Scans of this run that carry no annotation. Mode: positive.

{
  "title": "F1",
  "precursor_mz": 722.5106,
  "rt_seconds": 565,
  "msms": [[251.0423, 50], [363.1623, 63], [383.1317, 175], [384.1516, 69], [439.1964, 336], [440.2006, 82], [495.2598, 999], [496.2647, 310], [497.2726, 83], [551.3212, 719], [552.3224, 203], [553.3273, 83], [607.3787, 245], [608.3785, 174], [609.4045, 32], [644.0198, 36], [663.4432, 53], [664.4556, 31], [685.4221, 336], [686.4316, 52]]
}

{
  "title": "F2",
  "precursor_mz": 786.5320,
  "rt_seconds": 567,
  "msms": [[122.0932, 51], [123.0909, 373], [124.0849, 999], [125.0795, 213], [130.1493, 34], [327.0717, 27], [383.1451, 51], [387.2997, 32], [439.1862, 161], [440.1938, 34], [495.2590, 598], [496.2617, 113], [547.2488, 28], [551.3181, 425], [552.3248, 90], [553.3124, 52], [607.3787, 150], [608.3838, 51], [609.3838, 44], [663.4301, 35]]
}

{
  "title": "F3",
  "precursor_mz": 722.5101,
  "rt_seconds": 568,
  "msms": [[383.1340, 115], [384.1419, 55], [439.1956, 194], [440.2019, 64], [495.2546, 999], [496.2672, 285], [497.2510, 48], [551.3176, 702], [552.3167, 249], [553.3240, 34], [586.7125, 41], [607.3826, 223], [608.4021, 93], [609.3876, 33], [610.4347, 28], [611.4775, 40], [663.4291, 78], [664.4488, 89], [685.4236, 123], [719.6542, 28]]
}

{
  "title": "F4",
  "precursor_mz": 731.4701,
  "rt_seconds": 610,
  "msms": [[93.0752, 48], [95.0842, 87], [97.1005, 63], [121.0975, 124], [126.0955, 68], [133.0976, 114], [134.9815, 151], [263.2372, 82], [337.2679, 58], [451.2177, 97], [452.2253, 77], [453.2219, 151], [597.4816, 409], [598.4720, 95], [599.5059, 136], [600.4906, 77], [617.5590, 73], [619.4637, 999], [620.4741, 310], [621.4795, 112], [637.4739, 61], [731.4647, 48]]
}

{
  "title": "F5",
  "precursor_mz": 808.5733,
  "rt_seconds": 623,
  "msms": [[109.0903, 51], [123.0912, 159], [124.0853, 999], [125.0701, 53], [126.0738, 51], [313.2917, 43], [525.3431, 83], [571.4682, 57], [573.4821, 70], [574.4906, 130], [575.5060, 94]]
}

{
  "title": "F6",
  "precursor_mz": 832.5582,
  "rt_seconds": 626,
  "msms": [[123.0935, 191], [124.0866, 999], [125.0873, 92], [169.0191, 68], [262.2659, 52], [597.4799, 179], [598.5001, 113], [650.5885, 45]]
}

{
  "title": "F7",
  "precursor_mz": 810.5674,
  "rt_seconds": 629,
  "msms": [[123.0899, 210], [124.0870, 999], [125.0896, 178], [126.0582, 62], [130.1647, 59], [313.2687, 48], [337.2603, 57], [573.4844, 184], [574.4932, 75], [575.5007, 125], [576.5192, 56], [699.5014, 59]]
}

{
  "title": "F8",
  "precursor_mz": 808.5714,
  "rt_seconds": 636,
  "msms": [[101.0689, 80], [111.0960, 43], [113.1004, 41], [123.0926, 210], [124.0872, 999], [125.0868, 95], [126.0702, 41], [313.2779, 29], [573.4962, 126], [575.4960, 127], [576.5270, 57], [699.5074, 42]]
}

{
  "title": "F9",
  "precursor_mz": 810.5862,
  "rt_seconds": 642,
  "msms": [[95.0854, 30], [101.0661, 35], [123.0932, 283], [124.0857, 999], [125.0833, 90], [126.0671, 31], [130.1617, 34], [165.0884, 48], [313.2550, 34], [573.4798, 38], [574.4996, 32], [575.4987, 116], [576.4919, 35], [699.5046, 28], [744.2071, 46]]
}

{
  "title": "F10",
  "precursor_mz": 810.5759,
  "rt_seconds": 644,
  "msms": [[101.0709, 61], [123.0932, 122], [124.0865, 999], [125.0858, 158], [175.1396, 43], [337.2720, 43], [573.4836, 84], [574.4862, 42], [575.4984, 155], [576.5063, 116], [699.5140, 50], [700.5209, 30], [807.5211, 35]]
}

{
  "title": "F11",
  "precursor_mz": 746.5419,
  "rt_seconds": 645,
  "msms": [[93.0761, 60], [95.0909, 67], [119.0855, 42], [121.1002, 85], [133.1030, 99], [135.1175, 43], [169.0271, 70], [203.8394, 58], [245.2288, 51], [253.0859, 40], [263.2344, 69], [264.2278, 49], [313.2687, 246], [314.2726, 51], [323.1781, 55], [337.2764, 169], [573.4864, 636], [574.4914, 206], [575.4995, 999], [576.5073, 514], [577.5065, 155]]
}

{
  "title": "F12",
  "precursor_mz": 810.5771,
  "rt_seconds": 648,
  "msms": [[95.0860, 29], [97.0759, 47], [123.0906, 109], [124.0863, 999], [125.0874, 95], [319.2739, 22], [337.2669, 29], [573.4789, 69], [574.4873, 52], [575.4969, 148], [576.5079, 102], [577.5170, 28], [699.5180, 36]]
}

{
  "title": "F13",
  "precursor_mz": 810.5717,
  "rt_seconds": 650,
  "msms": [[96.0922, 41], [122.0965, 52], [123.0884, 295], [124.0857, 999], [125.0854, 105], [147.1160, 37], [278.2272, 41], [313.2685, 58], [573.4880, 104], [575.4985, 257], [576.5028, 74], [599.4594, 29]]
}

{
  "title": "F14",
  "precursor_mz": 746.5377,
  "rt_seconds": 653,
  "msms": [[95.0830, 176], [123.1188, 52], [147.1160, 50], [169.0240, 155], [239.2355, 135], [261.2209, 52], [263.2641, 52], [313.2719, 55], [337.2836, 55], [338.2742, 48], [573.4802, 233], [574.4932, 173], [575.4986, 999], [576.5073, 426], [577.5211, 194]]
}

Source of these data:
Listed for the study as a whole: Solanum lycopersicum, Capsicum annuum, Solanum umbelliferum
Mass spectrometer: micrOTOF-Q II
Extract: ethyl acetate:methanol:water 2:2:1
Material: stem
Data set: 3D Nightshades MTQ
MassIVE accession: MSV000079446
